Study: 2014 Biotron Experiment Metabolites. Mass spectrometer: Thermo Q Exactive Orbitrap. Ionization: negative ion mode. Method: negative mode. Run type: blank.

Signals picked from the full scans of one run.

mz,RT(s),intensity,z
154.9282,20,6.0e4,-
256.9369,20,1.7e4,-
157.9785,21,2.8e4,-
237.8974,21,1.7e4,-
440.8874,22,2.5e4,-
142.9960,22,1.6e4,-
370.8839,22,2.3e4,-
299.9183,22,5.4e4,-
322.8716,23,2.6e4,-
334.9227,23,2.4e4,-
156.0301,23,1.7e4,-
191.9460,23,1.6e4,-
248.9091,24,4.9e4,-
118.9925,24,3.9e4,-
268.8683,24,1.5e4,-
313.9459,24,1.7e4,-
384.8835,24,1.6e4,-
165.9058,24,1.5e4,-
146.9610,24,1.4e5,-
129.0194,24,2.9e4,-
88.9652,24,1.9e4,-
372.9013,25,4.0e4,-
272.8897,25,2.7e4,-
234.9117,25,2.6e4,-
200.9404,25,2.2e4,-
112.9724,25,1.9e4,-
153.9819,25,1.7e4,-
174.9339,25,4.4e4,-
312.8947,25,1.7e4,-
204.9018,25,3.8e4,-
300.9020,26,3.7e4,-
159.8936,26,1.7e4,-
194.9884,26,1.6e4,-
114.9897,26,5.7e4,-
148.9433,26,2.6e4,-
169.9451,26,2.1e4,-
300.9317,26,1.8e4,-
275.8523,27,1.7e4,-
89.0239,27,9.5e4,-
157.0116,27,1.9e4,-
143.0349,27,1.8e4,-
264.9078,27,2.8e4,-
250.8837,27,1.6e4,-
284.8680,27,1.5e4,-
88.9653,28,2.0e4,-
186.9647,28,5.4e4,-
128.9472,28,4.1e4,-
134.9932,28,1.6e4,-
200.9330,28,7.8e4,-
75.0080,29,8.3e4,-
262.9353,29,7.2e4,-
302.8992,29,2.6e4,-
234.9025,29,1.6e4,-
171.9103,29,2.9e4,-
302.8945,29,2.7e4,-
256.9547,29,2.0e4,-
90.9800,29,1.6e4,-
396.8810,29,2.3e4,-
197.9398,30,9.9e4,-
202.9410,30,3.2e4,-
114.9515,30,1.5e4,-
188.9074,30,4.5e4,-
92.9744,30,2.9e4,-
174.8870,30,1.9e4,-
250.8838,30,1.5e4,-
146.9610,31,1.4e5,-
208.9466,31,6.1e4,-
154.9465,31,5.0e4,-
78.9584,31,2.7e4,-
134.9934,31,1.8e4,-
89.9908,31,1.4e5,-
88.9967,31,3.0e4,-
88.9651,31,2.2e4,-
418.9022,31,3.9e4,-
208.9169,31,2.6e4,-
330.9225,31,2.3e4,-
367.9060,31,1.8e4,-
352.9046,31,1.8e4,-
176.9358,32,1.4e5,-
285.9083,32,2.9e4,-
132.0301,32,1.5e4,-
114.9339,32,5.7e4,-
232.9741,32,2.1e4,-
75.0080,32,8.9e4,-
171.9409,32,6.2e4,-
220.9235,32,3.0e4,-
218.9458,33,1.4e5,-
238.8916,33,1.1e5,-
306.9257,33,1.0e5,-
222.9471,33,2.8e4,-
180.8809,33,1.9e4,-
297.9019,33,1.7e4,-
300.8898,33,1.6e4,-
244.9475,33,1.6e4,-
146.9610,33,1.5e5,-
221.9022,33,1.8e4,-
88.9989,33,1.7e4,-
134.9921,33,1.6e4,-
318.8292,33,2.6e4,-
222.9352,33,2.4e4,-
294.9146,33,2.1e4,-
247.9227,33,1.5e4,-
150.9628,34,3.8e4,-
286.9331,34,2.7e4,-
117.9286,35,1.0e5,-
239.9027,35,2.3e4,-
200.9404,35,2.3e4,-
236.9156,35,1.8e4,-
226.9272,35,8.0e4,-
178.9576,35,7.2e4,-
172.9403,35,5.6e4,-
216.9290,35,2.2e4,-
162.8932,36,2.7e4,-
132.9463,36,1.7e4,-
240.9282,36,9.8e4,-
170.9214,36,5.1e4,-
316.8960,36,3.2e4,-
133.0142,36,3.1e4,-
366.8614,36,2.6e4,-
202.9286,36,2.0e4,-
320.9240,36,2.0e4,-
275.9182,36,2.0e4,-
241.8920,36,2.0e4,-
168.9459,37,2.0e4,-
332.8953,37,1.9e4,-
244.9291,37,1.7e4,-
146.9610,37,1.5e5,-
152.9585,37,7.3e4,-
90.9918,37,6.0e4,-
128.0182,37,1.6e4,-
146.9465,37,6.5e4,-
284.9171,37,3.3e4,-
142.9749,37,2.7e4,-
198.8942,37,2.5e4,-
327.9057,37,2.2e4,-
136.8944,37,1.6e4,-
128.9805,38,4.4e4,-
178.9831,38,3.6e4,-
276.9338,38,1.8e4,-
184.9701,38,1.8e4,-
116.9472,38,1.6e4,-
260.8731,38,3.2e4,-
227.9000,38,2.3e4,-
144.9230,38,1.1e5,-
196.9205,38,9.5e4,-
324.8877,38,4.6e4,-
242.9057,38,3.1e4,-
262.8920,38,2.2e4,-
298.9159,38,1.5e4,-
248.9183,39,7.8e4,-
229.9158,39,4.2e4,-
173.9369,39,3.8e4,-
222.9195,39,3.6e4,-
88.9784,39,3.3e4,-
112.9723,39,2.5e4,-
196.9406,39,1.1e5,-
262.9114,39,2.5e4,-
190.9043,39,2.3e4,-
181.9319,39,2.3e4,-
316.9055,39,2.1e4,-
355.8188,39,1.8e4,-
334.8772,39,1.8e4,-
266.9048,39,1.5e4,-
268.9522,39,5.5e4,-
118.9267,39,3.2e4,-
334.9236,39,2.2e4,-
117.9861,39,1.9e4,-
184.9156,40,7.8e4,1
100.9333,40,3.2e4,-
230.9076,40,1.7e4,-
224.9503,40,5.7e4,-
200.9527,40,3.7e4,-
88.9655,40,2.5e4,-
292.9374,40,2.4e4,-
197.9021,40,2.3e4,-
218.9343,40,2.0e4,-
303.9130,40,1.9e4,-
156.9626,41,1.3e5,1
148.9495,41,8.6e4,-
290.9479,41,5.9e4,-
210.9497,41,3.7e4,-
134.8752,41,2.7e4,-
302.8935,41,2.5e4,-
312.9169,41,2.1e4,-
276.9134,41,2.1e4,-
225.8972,41,2.0e4,-
160.8926,41,1.8e4,-
268.9398,41,1.7e4,-
294.9533,41,1.4e5,1
362.9409,41,5.7e4,-
304.9078,41,4.3e4,1
216.9369,41,3.7e4,-
136.8720,41,3.5e4,-
150.9469,41,3.4e4,-
246.8859,41,3.3e4,-
170.8330,41,3.3e4,-
356.9230,41,3.2e4,-
272.9584,41,3.2e4,-
440.8858,41,3.0e4,-
222.9348,41,2.5e4,-
168.8360,41,2.4e4,-
178.8650,41,2.3e4,-
300.9190,41,2.0e4,-
402.9251,41,2.0e4,-
109.0405,41,1.9e4,-
284.9241,41,1.7e4,-
246.9580,41,1.7e4,-
275.9054,41,1.5e4,-
288.9361,41,8.9e4,-
154.9327,41,3.8e4,-
232.9312,41,3.3e4,-
198.9227,41,3.1e4,-
368.8892,41,2.8e4,-
180.8620,41,2.6e4,-
259.9186,41,2.1e4,-
200.9194,41,2.0e4,-
370.8826,41,1.9e4,-
278.9085,41,1.8e4,-
330.9236,42,2.7e4,-
336.9408,42,2.4e4,-
508.8731,42,1.8e4,-
297.9015,42,1.6e4,-
392.8746,42,2.5e4,-
153.0303,42,1.6e4,-
114.9899,42,6.8e4,-
201.9682,42,5.3e4,-
376.9015,42,3.4e4,-
202.9692,42,2.1e4,-
420.9058,42,1.8e4,-
290.9341,43,5.3e4,-
112.9532,43,2.1e4,-
324.9074,43,2.0e4,-
90.9802,43,1.8e4,-
106.0408,43,1.7e4,-
180.9235,43,1.3e5,-
168.9054,43,5.6e4,-
254.9166,43,2.5e4,-
530.8641,43,1.7e4,-
224.9626,44,1.1e5,-
182.9210,44,9.4e4,-
452.9227,44,7.0e4,1
112.9725,44,4.3e4,-
520.9098,44,3.7e4,-
588.8962,44,1.6e4,-
84.9902,44,1.1e5,-
166.9077,44,1.0e5,-
424.9195,44,5.9e4,-
249.9637,44,4.8e4,-
358.9216,44,2.3e4,-
536.8961,44,2.1e4,-
382.9192,44,2.0e4,-
125.9003,44,2.0e4,-
292.9503,44,1.8e4,-
114.9361,44,1.7e4,-
125.0355,44,1.6e4,-
314.9323,44,8.7e4,-
113.0172,44,2.5e4,-
182.9772,44,1.8e4,-
128.9597,45,3.5e4,-
317.9509,45,2.8e4,-
170.9029,45,1.7e4,-
127.0036,45,1.6e4,-
148.9545,45,2.1e4,-
97.0039,46,1.8e4,-
178.8152,46,1.7e4,-
83.0357,46,1.6e4,-
112.9822,46,4.7e4,-
133.0140,46,1.7e4,-
221.9385,47,1.7e4,-
436.8777,47,1.7e4,-
222.9351,47,2.1e4,-
179.0559,48,2.1e4,-
155.0130,48,2.0e4,-
154.0145,48,1.6e4,-
186.9174,48,1.8e4,-
134.9905,48,6.6e4,-
114.9842,48,3.3e4,-
203.9831,48,2.9e4,-
232.9315,48,2.6e4,-
138.9876,48,2.3e4,-
131.9986,48,2.3e4,-
133.9942,48,1.8e4,-
146.9610,49,1.5e5,-
202.0016,49,1.3e5,-
203.9972,49,1.3e5,-
104.0204,49,7.9e4,-
162.8390,49,7.2e4,-
151.0227,49,6.2e4,-
232.9741,49,5.4e4,-
109.0084,49,4.2e4,-
177.0219,49,4.0e4,-
176.0052,49,3.8e4,-
160.9352,49,3.6e4,-
155.0136,49,3.4e4,-
201.0052,49,3.1e4,-
170.9861,49,2.9e4,-
246.0088,49,2.6e4,-
133.0091,49,2.4e4,-
203.0210,49,2.3e4,-
137.0062,49,1.8e4,-
205.0138,49,1.2e5,-
178.0184,49,1.1e5,-
132.9949,49,1.0e5,-
204.9797,49,9.4e4,-
204.0172,49,8.6e4,-
177.0016,49,7.5e4,-
160.8417,49,6.6e4,-
229.9158,49,3.4e4,-
223.0213,49,3.2e4,-
150.0260,49,2.9e4,-
171.9103,49,2.7e4,-
247.0049,49,2.5e4,-
181.0102,49,2.3e4,-
108.0119,49,2.0e4,-
191.9462,49,2.0e4,-
164.8359,49,2.0e4,-
207.9183,49,1.9e4,-
132.0127,49,1.9e4,-
180.0138,49,1.8e4,-
151.0196,49,1.6e4,-
129.9757,49,7.9e4,-
153.0155,49,5.9e4,-
196.9852,49,4.7e4,-
152.0190,49,4.2e4,-
222.0254,49,2.8e4,-
111.0069,49,1.6e4,-
202.9409,50,3.6e4,-
178.9974,50,2.7e4,-
386.8571,50,2.0e4,-
262.9353,50,5.6e4,-
146.9654,50,2.9e4,-
366.8613,50,2.5e4,-
322.8716,50,2.4e4,-
276.9338,50,1.6e4,-
254.8844,50,3.7e4,-
170.9214,50,3.6e4,-
178.8838,50,3.1e4,-
284.9170,50,2.5e4,-
197.9629,51,4.1e4,-
308.8633,51,2.5e4,-
259.9187,51,2.3e4,-
472.8328,51,2.0e4,-
133.0142,51,1.9e4,-
102.9332,51,1.8e4,-
222.9349,51,1.5e4,-
160.9178,51,2.4e4,-
242.9058,51,2.4e4,-
89.0097,51,2.1e4,-
172.9700,51,1.9e4,-
91.0265,51,1.8e4,-
244.9291,51,1.7e4,-
232.9023,51,1.5e5,-
220.9390,51,9.5e4,-
196.9207,51,7.5e4,-
228.9596,51,7.5e4,-
322.8978,51,6.6e4,-
152.9585,51,5.8e4,-
344.8795,51,5.4e4,-
186.9648,51,4.9e4,-
208.9466,51,4.4e4,-
150.9628,51,3.5e4,-
240.9103,51,3.4e4,-
147.9418,51,2.9e4,-
318.8698,51,2.1e4,-
134.9934,51,2.1e4,-
227.8998,51,1.8e4,-
217.0349,51,1.6e4,-
330.9226,51,1.6e4,-
262.8920,51,1.6e4,-
128.8781,52,3.0e4,-
524.8473,52,1.8e4,-
170.8705,52,8.1e4,-
172.8675,52,4.9e4,-
336.8579,52,4.2e4,-
146.9234,52,1.2e5,-
99.0083,52,5.9e4,-
126.8810,52,5.1e4,-
173.0066,52,4.5e4,-
135.0298,52,3.3e4,-
199.9355,53,9.8e4,-
307.8556,53,6.1e4,-
275.9182,53,5.1e4,-
163.9414,53,3.9e4,-
176.9520,53,2.9e4,-
138.8601,53,2.6e4,-
387.1144,53,2.6e4,-
114.9515,53,1.8e4,-
98.9554,53,1.6e4,-
321.8888,53,1.5e4,-
303.9135,53,8.4e4,-
328.8933,53,4.4e4,-
315.8630,53,2.8e4,-
309.8792,53,2.5e4,-
87.9248,53,2.5e4,-
297.9002,53,2.4e4,-
359.8702,53,2.3e4,-
103.9199,53,1.8e4,-
206.9725,54,1.3e5,-
221.9464,54,6.3e4,-
117.0192,54,3.6e4,-
